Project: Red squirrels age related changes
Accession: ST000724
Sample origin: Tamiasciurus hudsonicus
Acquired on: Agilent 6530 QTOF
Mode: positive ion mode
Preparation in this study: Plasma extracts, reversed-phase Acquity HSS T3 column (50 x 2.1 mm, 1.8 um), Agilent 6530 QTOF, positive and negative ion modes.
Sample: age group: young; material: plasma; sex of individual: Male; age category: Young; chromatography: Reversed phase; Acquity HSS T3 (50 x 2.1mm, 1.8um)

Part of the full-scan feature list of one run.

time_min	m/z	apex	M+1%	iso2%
28.70	833.616	3.7e3	66	24
28.70	659.525	3.7e3	-	-
28.71	915.748	4.5e3	-	-
28.73	909.768	3.2e3	-	-
28.74	856.740	5.4e3	-	-
28.74	659.532	3.8e3	56	-
28.74	608.999	3.2e3	-	-
28.79	870.700	3.0e3	-	-
28.80	138.972	3.3e3	-	-
28.82	601.521	4.6e3	-	-
28.84	167.068	3.1e3	-	-
28.86	949.741	4.4e3	-	-
28.86	719.576	5.1e3	56	-
28.86	931.766	3.2e3	46	-
28.87	928.831	1.5e4	-	-
28.87	921.742	6.7e3	-	-
28.87	893.745	3.1e3	-	-
28.91	884.023	7.9e3	-	-
28.91	829.942	4.4e3	-	-
28.92	141.000	1.0e4	-	-
28.93	145.960	1.4e4	-	-
28.93	899.048	9.0e3	-	-
28.93	169.996	5.3e3	-	-
28.93	393.378	3.3e3	-	-
28.94	954.036	3.9e3	77	-
28.96	915.077	5.6e3	-	-
28.96	142.995	4.6e3	-	-
28.96	305.070	3.0e3	-	-
28.98	856.984	4.9e3	-	-
28.99	186.998	1.3e4	-	-
29.01	951.010	3.7e3	-	-
29.02	909.026	1.2e4	-	-
29.03	929.098	1.5e4	-	-
29.04	950.006	5.2e3	-	-
29.04	601.669	4.5e3	-	-
29.05	903.063	7.6e3	-	-
29.05	885.027	4.6e3	-	-
29.06	855.981	7.8e3	-	-
29.06	182.988	5.7e3	-	-
29.06	159.992	5.1e3	-	-
29.06	927.053	4.7e3	-	-
29.06	461.466	3.0e3	-	-
29.09	141.964	1.5e4	-	-
29.10	155.011	3.2e3	-	-
29.11	930.085	1.2e4	-	-
29.11	167.079	3.5e3	-	-
29.11	910.025	3.1e3	-	-
29.13	924.017	4.7e3	-	-
29.13	305.069	3.2e3	-	-
29.15	917.016	3.3e3	-	-
29.16	922.272	8.6e3	-	-
29.17	895.987	5.4e3	52	-
29.17	894.985	5.3e3	-	-
29.17	101.961	4.8e3	-	-
29.21	923.014	1.0e4	-	-
29.22	660.795	5.2e3	51	18
29.24	99.965	1.2e4	-	-
29.24	638.807	5.1e3	45	16
29.24	143.036	4.0e3	-	-
29.25	393.376	3.7e3	-	-
29.27	981.024	3.5e3	59	-
29.27	685.725	3.5e3	55	-
29.30	167.023	7.1e3	-	-
29.30	609.149	3.4e3	-	-
29.30	167.079	3.0e3	-	-
29.31	952.026	3.1e3	-	-
29.32	871.945	1.0e4	-	-
29.33	173.974	6.4e3	-	-
29.33	892.942	3.1e3	-	-
29.35	870.941	1.7e4	-	-
29.35	182.988	5.1e3	-	-
29.35	872.949	4.1e3	-	-
29.36	176.966	4.7e3	-	-
29.38	629.709	3.1e3	48	-
29.41	928.042	4.6e3	-	-
29.42	880.995	4.9e3	-	-
29.43	719.765	1.2e4	57	28
29.43	925.997	7.1e3	-	-
29.43	957.028	6.0e3	67	-
29.43	74.088	4.0e3	-	-
29.43	881.760	3.7e3	-	-
29.43	933.045	3.4e3	-	-
29.44	956.755	6.1e3	-	-
29.44	957.747	4.5e3	-	-
29.44	923.752	3.3e3	-	-
29.46	894.761	3.6e3	-	-
29.46	915.806	3.3e3	-	-
29.48	930.798	4.2e3	-	-
29.56	633.639	8.6e3	-	-
29.57	182.974	4.9e3	-	-
29.59	632.636	1.8e4	-	-
29.60	933.733	3.7e3	-	-
29.63	933.745	3.5e3	-	-
29.74	182.976	4.9e3	-	-
29.80	819.647	4.8e3	-	-
29.87	805.616	6.2e3	57	-
29.94	915.729	4.1e3	-	-
